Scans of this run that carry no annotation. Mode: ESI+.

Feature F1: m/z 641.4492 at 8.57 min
117.094 1
175.141 1
305.164 1
325.207 4
331.217 1
337.111 3
365.138 1
389.258 1
429.294 1
447.306 1
448.307 1
505.343 1
563.394 1
621.432 1
638.442 1
638.927 1
639.385 1
639.445 1
639.910 1
641.448 100

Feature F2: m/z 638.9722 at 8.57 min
99.084 25
117.091 38
157.127 15
175.135 48
233.180 34
309.286 57
310.290 16
325.207 100
331.217 25
337.113 72
389.256 33
390.259 18
447.303 44
448.308 17
505.338 25
545.390 17
563.390 24
619.393 15
621.434 20
635.503 20
637.426 22
638.972 18

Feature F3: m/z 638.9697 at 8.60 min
117.092 41
157.105 20
175.138 23
186.123 18
309.290 25
313.203 21
325.205 100
332.221 24
337.115 81
389.254 22
447.305 42
505.347 40
563.387 41
621.435 28
635.452 20
637.373 18
637.448 34

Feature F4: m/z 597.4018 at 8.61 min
115.076 2
261.137 3
545.367 2
574.400 6
574.899 2
575.398 3
595.401 6
597.403 100

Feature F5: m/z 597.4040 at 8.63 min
163.079 4
261.135 8
285.036 4
574.398 7
574.897 7
595.302 4
595.370 6
595.432 4
597.405 100

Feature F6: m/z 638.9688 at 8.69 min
115.079 27
325.207 100
326.207 18
337.115 92
338.122 21
389.262 17
447.303 18
505.339 17
621.425 16
635.461 25
636.433 19
636.500 23
637.361 21

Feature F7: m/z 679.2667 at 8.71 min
337.113 54
338.117 10
365.144 100
366.147 23
367.152 4
676.466 3
676.511 3
676.956 2
677.462 10

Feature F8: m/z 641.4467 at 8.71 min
115.077 2
305.166 3
325.204 15
337.111 8
447.306 4
590.389 2
590.895 3
638.424 2
639.392 4
639.904 3
641.446 100

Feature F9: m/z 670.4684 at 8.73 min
117.093 2
175.138 1
291.224 1
365.142 2
389.260 1
667.425 3
667.494 2
668.420 2
668.531 2
670.470 100

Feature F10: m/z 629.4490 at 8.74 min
115.076 22
116.080 4
311.189 6
329.201 4
387.247 4
388.246 3
389.248 3
445.286 4
447.303 3
503.331 5
561.379 3
603.417 7
603.912 5
604.417 4
619.407 4
626.422 100
626.926 66
627.426 39
627.929 10

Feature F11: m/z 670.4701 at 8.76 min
117.093 1
175.138 1
233.179 1
325.205 1
331.214 1
365.146 1
389.261 1
447.306 1
505.332 1
563.393 1
621.433 1
667.431 1
667.510 1
668.421 1
668.457 1
668.523 1
670.470 100

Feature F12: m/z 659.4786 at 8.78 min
99.081 20
115.078 16
117.093 100
157.105 21
175.137 63
233.180 28
255.164 20
313.206 39
331.218 33
371.250 23
389.258 90
390.263 14
429.287 15
447.303 88
448.308 23
487.336 16
505.346 79
506.344 19
563.386 53
621.425 46
622.433 20
657.503 25

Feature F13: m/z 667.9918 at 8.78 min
99.083 31
115.078 32
117.091 99
175.136 100
186.128 27
233.182 47
325.209 49
331.227 37
337.112 25
365.146 43
371.249 37
389.258 83
447.309 61
505.342 73
506.347 30
561.370 26
563.384 63
621.427 28
664.482 39
665.388 31
665.448 37
665.498 41

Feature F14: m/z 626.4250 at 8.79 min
87.044 3
115.078 3
311.193 2
477.014 2
477.991 2
479.006 3
540.018 2
541.021 10
542.022 3
559.029 3
603.431 6
603.927 5
622.040 3
622.910 3
623.046 92
623.397 7
623.453 2
623.502 2
624.048 22
624.381 3
624.495 2
626.423 100

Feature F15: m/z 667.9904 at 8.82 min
99.079 35
115.076 60
117.092 100
157.106 52
175.137 55
186.129 46
233.182 42
313.207 46
325.210 39
331.220 27
365.144 92
387.245 36
389.262 63
447.305 78
505.348 98
563.396 82
621.431 63
664.465 44
665.437 35
665.500 52

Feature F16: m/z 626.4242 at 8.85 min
393.983 2
394.984 3
437.347 3
457.003 2
479.001 4
540.013 2
541.019 7
559.025 3
603.927 2
622.049 4
623.046 100
623.392 8
624.046 33
624.401 3
626.423 48

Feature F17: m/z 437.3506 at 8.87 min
135.120 2
149.132 1
173.138 1
187.152 1
191.185 2
233.195 2
281.186 1
287.247 1
419.339 3
420.345 2
437.351 100

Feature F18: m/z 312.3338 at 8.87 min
88.077 16
105.034 28
135.082 5
149.062 100
150.068 6
175.151 4
312.333 92

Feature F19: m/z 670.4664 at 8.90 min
99.082 1
115.077 2
117.088 2
151.005 2
169.016 2
175.137 2
186.125 1
197.013 1
325.206 1
337.114 1
365.146 2
371.247 1
407.217 2
563.378 2
621.425 1
667.091 2
667.423 7
667.504 2
668.452 3
668.522 1
668.954 2
670.466 100

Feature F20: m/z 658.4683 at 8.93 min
115.076 25
117.095 4
175.135 4
185.121 5
305.161 4
329.200 4
371.244 4
387.246 11
389.261 8
445.283 14
447.299 5
503.324 4
505.344 5
563.384 5
621.430 5
632.443 6
632.946 4
633.439 4
655.441 100
655.946 68
656.445 34
656.955 14

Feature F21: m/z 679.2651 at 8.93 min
108.087 3
117.092 5
157.124 4
175.138 4
337.112 48
338.116 10
339.121 3
365.143 100
366.147 23
367.148 3
677.463 3

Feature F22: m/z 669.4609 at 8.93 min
115.078 2
169.018 2
197.012 4
325.207 3
365.146 6
389.259 2
445.306 2
666.471 2
666.760 3
667.093 3
667.414 10
667.951 2
669.460 100

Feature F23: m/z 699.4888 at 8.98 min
117.093 1
157.107 1
175.138 1
233.178 1
255.163 1
331.210 1
389.260 1
390.258 1
447.303 2
505.345 2
563.388 2
621.426 1
679.480 1
697.471 1
699.489 100

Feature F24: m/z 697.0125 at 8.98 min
117.092 100
175.134 56
186.128 46
233.181 30
331.215 41
337.109 13
371.253 21
389.256 40
401.235 16
429.294 20
447.300 56
448.305 17
449.321 17
459.338 16
505.345 66
506.348 18
563.388 48
621.427 42
679.484 27
680.474 25
693.477 17
695.482 20

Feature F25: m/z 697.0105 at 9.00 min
99.081 28
117.093 85
157.107 32
175.137 49
186.129 57
233.179 47
313.203 43
331.219 32
337.110 22
371.251 25
389.254 68
390.260 26
447.302 100
448.303 44
505.343 82
506.361 28
563.392 49
621.429 32
679.473 40
680.472 26
694.482 33
695.480 38

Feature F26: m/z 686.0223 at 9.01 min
115.076 46
117.093 76
157.105 20
157.125 25
175.135 69
186.127 22
233.180 31
255.159 19
313.205 35
331.217 45
371.247 29
389.258 77
390.266 17
447.301 100
448.304 22
505.344 78
506.348 23
563.387 72
621.429 51
622.436 18
679.468 33
680.469 17

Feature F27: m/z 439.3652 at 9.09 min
95.088 5
123.122 7
135.115 6
149.098 5
287.240 12
437.345 6
439.366 100

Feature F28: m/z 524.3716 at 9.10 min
522.606 9
524.371 100

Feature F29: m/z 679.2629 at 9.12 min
115.077 2
117.092 4
175.137 3
337.111 49
338.114 10
365.143 100
366.147 22
367.148 2
381.393 7
645.643 9
646.643 2
677.457 8

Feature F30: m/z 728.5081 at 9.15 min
117.093 2
157.108 1
175.135 1
186.126 1
313.208 1
337.117 1
365.138 1
389.261 1
447.305 1
505.347 1
563.385 1
621.432 1
679.474 1
724.980 2
725.498 5
725.840 5
725.990 1
726.180 4
726.437 1
726.511 2
726.845 1
728.509 100

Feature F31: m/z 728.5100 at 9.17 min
117.092 1
157.124 1
175.133 1
186.126 1
233.179 1
313.201 1
331.216 1
389.256 1
447.299 2
505.340 1
563.385 1
621.427 1
679.465 1
724.974 1
725.505 3
725.845 4
725.989 1
726.178 2
726.515 1
728.510 100

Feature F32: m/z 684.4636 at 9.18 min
87.045 2
115.077 2
329.195 1
337.109 2
364.364 2
365.139 3
366.145 4
367.146 2
381.390 8
382.398 3
445.286 2
447.304 2
505.342 1
619.417 2
645.640 8
646.644 6
661.458 4
661.967 3
680.953 6
681.449 5
681.966 2
684.464 100

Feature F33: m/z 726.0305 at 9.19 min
115.075 28
117.093 46
157.106 48
157.126 23
175.134 64
186.128 38
313.204 24
389.257 92
390.255 31
447.304 100
448.303 27
505.343 94
506.346 28
563.383 70
621.423 58
622.432 28
679.467 53
680.476 30
723.402 52
723.610 30
724.420 28
724.476 99

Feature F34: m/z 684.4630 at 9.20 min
87.043 1
115.078 3
156.098 2
200.127 2
337.105 4
338.113 2
364.361 4
365.138 3
366.145 5
367.144 5
368.155 2
381.390 11
382.392 3
447.296 1
563.381 2
645.640 8
646.641 4
661.457 5
661.959 3
680.952 5
681.453 3
684.464 100

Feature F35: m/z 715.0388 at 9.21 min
115.077 31
117.092 83
157.107 24
175.136 59
186.128 23
233.180 38
313.204 39
331.216 32
371.246 18
389.258 99
390.260 22
445.285 18
447.302 100
448.304 17
505.343 84
506.348 23
561.372 21
563.386 67
564.392 23
621.430 51
622.430 19
679.472 49

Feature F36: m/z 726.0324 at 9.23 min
99.081 22
115.078 15
117.092 40
157.107 36
175.134 27
186.129 25
215.148 18
233.179 20
331.213 24
337.110 100
338.116 22
389.255 36
447.302 57
503.322 17
505.343 65
506.341 19
563.386 33
564.391 16
621.428 33
679.474 15
723.416 19
724.472 43

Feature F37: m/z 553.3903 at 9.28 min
173.158 1
545.976 1
550.638 6
551.360 1
551.647 2
553.391 100

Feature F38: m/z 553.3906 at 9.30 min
550.640 4
551.636 2
553.391 100

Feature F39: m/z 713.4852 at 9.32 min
87.044 3
108.088 3
115.076 6
117.092 6
157.125 3
175.136 3
233.179 3
313.205 2
387.240 3
389.258 6
445.284 4
447.304 6
503.326 4
505.346 4
563.387 5
619.408 3
621.434 4
679.475 3
690.485 3
690.987 2
711.437 3
713.484 100

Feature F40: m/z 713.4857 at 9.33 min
99.081 2
108.087 2
115.076 5
117.093 3
157.104 2
157.124 2
175.133 2
233.177 3
313.203 2
337.108 2
387.244 3
389.262 2
445.287 3
447.298 4
503.329 3
505.342 3
563.384 3
621.429 2
690.482 2
690.985 2
711.435 4
713.484 100

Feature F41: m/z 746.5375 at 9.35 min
99.081 21
115.075 30
117.091 72
157.106 24
157.123 30
175.136 81
186.127 27
233.178 36
313.203 30
331.212 30
371.248 21
389.257 84
447.301 100
505.343 92
563.385 71
564.388 28
621.427 70
622.432 23
679.471 60
680.474 20
737.514 40
738.512 18

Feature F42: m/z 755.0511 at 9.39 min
117.091 73
157.107 35
157.124 26
175.134 58
186.125 50
233.177 46
244.173 19
313.201 35
331.215 21
371.246 25
387.239 19
389.255 75
390.266 25
447.301 100
448.303 23
505.344 99
563.386 79
564.386 24
621.424 61
679.469 64
680.476 21
737.513 53

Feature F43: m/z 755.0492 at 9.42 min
81.030 25
115.077 53
117.092 93
157.106 46
157.125 35
175.136 61
186.125 52
215.149 26
233.178 41
331.215 31
387.239 49
389.257 88
445.285 26
447.303 77
448.304 50
505.342 100
506.343 34
563.386 90
621.426 93
679.466 90
680.471 28
737.508 52

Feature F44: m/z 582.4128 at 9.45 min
173.157 1
558.013 1
579.359 2
580.371 1
582.411 100

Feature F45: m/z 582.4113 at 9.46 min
558.025 1
579.358 2
580.362 1
582.411 100

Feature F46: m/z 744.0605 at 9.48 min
115.076 26
117.092 17
157.106 5
157.124 6
175.135 12
186.127 5
233.179 6
311.189 5
331.216 7
387.239 9
389.257 17
445.285 12
447.300 15
503.330 8
505.342 14
561.371 9
563.384 14
619.411 5
621.428 13
679.466 11
737.509 8
742.503 100

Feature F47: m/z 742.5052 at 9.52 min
99.080 2
115.077 5
117.092 5
157.125 3
175.134 4
185.120 2
331.215 1
387.239 2
389.255 4
445.281 2
447.302 6
503.325 3
505.348 4
561.366 2
563.386 4
621.427 4
679.471 3
719.502 3
719.994 2
720.506 1
737.513 3
742.504 100

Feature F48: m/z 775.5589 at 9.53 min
115.076 20
117.092 100
157.106 27
157.126 20
175.136 52
186.126 23
233.178 44
313.201 21
331.215 28
389.257 71
445.284 16
447.300 91
448.298 19
505.342 74
506.340 20
563.385 70
564.386 27
619.416 16
621.427 54
622.431 21
679.468 48
737.513 50

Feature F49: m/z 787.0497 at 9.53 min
117.094 1
157.125 1
175.135 2
186.128 1
233.178 1
337.109 1
389.259 2
447.301 2
503.324 1
505.338 2
563.388 1
621.436 1
622.434 1
679.468 1
680.477 1
737.511 1
785.534 4
787.050 100

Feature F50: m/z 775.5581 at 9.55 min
99.080 16
115.077 18
117.092 79
157.107 39
157.123 27
175.135 62
186.127 45
233.179 28
313.202 29
331.212 27
389.255 73
447.297 100
448.302 18
505.343 75
506.347 24
563.385 67
564.382 22
621.428 52
622.434 26
679.467 57
680.471 22
737.511 47

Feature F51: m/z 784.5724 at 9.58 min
81.031 23
115.076 36
117.092 79
157.105 32
157.123 34
175.135 59
186.127 50
233.178 52
244.167 40
313.200 29
331.217 26
389.257 65
447.301 100
448.306 35
505.347 93
506.344 23
563.387 79
564.391 27
621.424 80
679.468 88
737.515 38
738.520 23

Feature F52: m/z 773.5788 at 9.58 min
115.076 29
117.092 81
157.105 30
157.124 29
175.136 64
186.127 29
233.177 35
313.202 26
331.214 31
389.257 92
447.300 100
448.304 25
503.326 22
505.342 87
506.346 21
561.369 22
563.385 87
621.427 73
622.435 25
679.469 65
680.471 22
737.513 45

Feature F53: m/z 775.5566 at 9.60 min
115.077 47
117.092 85
157.105 29
157.123 24
175.135 55
186.126 29
233.177 35
313.203 31
331.214 28
389.257 81
445.283 22
447.299 100
448.303 27
505.342 89
506.346 25
563.383 68
564.388 28
621.425 64
622.427 23
679.468 62
680.474 23
737.511 42

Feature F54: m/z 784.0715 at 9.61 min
99.080 24
115.076 34
117.091 60
157.107 45
175.135 69
186.127 46
215.148 21
233.177 29
244.169 26
389.257 77
447.300 100
448.305 29
503.326 24
505.341 90
563.384 96
564.387 32
621.428 50
622.434 36
679.468 65
680.477 21
737.511 33
738.510 21

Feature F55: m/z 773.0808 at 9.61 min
115.077 52
117.092 71
157.107 43
175.135 63
186.126 47
233.178 49
331.214 36
371.246 24
387.243 26
389.257 85
445.285 34
447.298 100
448.302 24
503.326 31
505.342 93
506.345 24
563.384 82
619.410 25
621.426 80
679.468 74
737.511 49
771.528 27

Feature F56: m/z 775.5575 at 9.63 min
115.076 56
117.092 83
157.106 29
157.123 27
175.135 62
186.127 32
233.178 35
331.214 27
371.245 25
387.239 26
389.256 80
445.285 37
447.298 100
503.324 27
505.342 79
506.347 28
563.383 72
621.427 57
679.470 54
737.511 42
772.026 32
772.528 28

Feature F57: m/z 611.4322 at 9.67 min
173.156 1
611.432 100

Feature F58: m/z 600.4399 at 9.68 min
59.052 7
81.031 13
115.112 46
117.092 37
159.140 8
173.155 100
174.157 13
231.200 19
233.173 7
311.226 23
312.226 8
369.266 27
371.246 25
387.282 12
427.315 12
429.289 23
445.325 11
485.352 14
487.333 12
503.361 10
545.361 11
561.400 13

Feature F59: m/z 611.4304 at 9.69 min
115.115 1
173.156 1
423.365 1
611.431 100

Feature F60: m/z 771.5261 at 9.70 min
115.077 9
117.092 7
157.105 4
175.136 8
233.178 4
313.201 3
331.214 4
371.249 3
387.240 3
389.259 8
445.286 7
447.300 10
503.324 5
505.340 13
561.371 4
563.384 7
619.408 4
621.426 7
677.451 3
679.466 6
737.511 4
771.524 100

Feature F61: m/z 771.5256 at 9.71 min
115.076 8
117.093 6
157.123 2
175.135 4
233.181 3
331.214 3
387.242 3
389.258 5
445.285 4
447.298 6
503.326 3
505.341 7
506.343 3
561.363 2
563.381 8
564.382 3
619.407 2
621.430 7
679.475 7
737.511 4
748.534 2
771.524 100

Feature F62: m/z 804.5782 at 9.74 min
99.081 25
115.076 32
117.092 80
157.109 32
157.122 32
175.135 68
186.127 30
215.149 25
233.179 43
313.203 22
331.216 30
389.256 80
447.299 100
505.341 80
563.385 49
564.388 24
621.427 63
622.428 20
679.471 53
680.467 23
737.510 48
795.550 41

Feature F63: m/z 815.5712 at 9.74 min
115.075 1
117.092 1
157.103 1
175.136 1
215.147 2
244.158 1
313.201 1
337.105 1
389.260 2
447.301 2
448.294 1
505.339 2
563.383 2
564.389 1
621.423 2
622.449 1
679.474 1
737.516 1
795.563 1
815.570 100

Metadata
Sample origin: Homo sapiens
Acquired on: maXis
Study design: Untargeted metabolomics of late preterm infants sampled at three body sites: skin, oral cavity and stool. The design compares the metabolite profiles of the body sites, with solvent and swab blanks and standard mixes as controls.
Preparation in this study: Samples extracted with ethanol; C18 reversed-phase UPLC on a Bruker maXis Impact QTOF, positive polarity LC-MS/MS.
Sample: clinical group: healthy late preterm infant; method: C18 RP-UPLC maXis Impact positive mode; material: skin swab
